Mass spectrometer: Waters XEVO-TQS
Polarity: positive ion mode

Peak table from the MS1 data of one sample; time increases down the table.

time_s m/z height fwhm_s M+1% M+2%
146 281.922 3.4e6 29 - -
146 112.100 3.1e6 31 - -
146 293.448 2.7e6 16 - -
146 282.114 2.7e6 14 - -
146 199.448 2.6e6 18 - -
146 195.413 2.5e6 24 - -
146 176.651 2.4e6 63 - -
146 180.813 2.2e6 16 - -
146 207.068 2.1e6 22 - -
146 218.978 1.7e6 16 - -
148 127.918 5.4e6 20 - -
148 127.854 4.8e6 27 - -
148 127.790 3.9e6 22 - -
148 131.440 3.8e6 16 - -
148 127.982 3.6e6 29 - -
148 68.744 3.2e6 39 - -
148 283.331 2.3e6 29 - -
148 207.004 2.0e6 22 - -
148 178.636 1.8e6 12 - -
150 122.218 4.0e6 18 - -
150 224.357 3.8e6 27 - -
150 353.251 3.8e6 47 - -
150 128.750 3.7e6 43 - -
150 294.921 2.5e6 29 - -
150 179.084 2.5e6 8 - -
152 353.187 5.1e6 33 - -
152 128.046 5.0e6 22 - -
152 128.110 4.9e6 20 - -
152 128.238 3.8e6 29 - -
152 162.947 3.8e6 22 - -
152 163.139 3.8e6 16 - -
152 128.174 3.7e6 16 - -
152 352.867 3.3e6 39 - -
152 163.331 3.3e6 14 - -
152 353.571 3.2e6 27 - -
152 163.075 3.0e6 18 - -
152 178.892 2.8e6 14 - -
152 293.512 2.7e6 37 - -
152 352.803 2.6e6 27 - -
152 281.026 2.5e6 20 - -
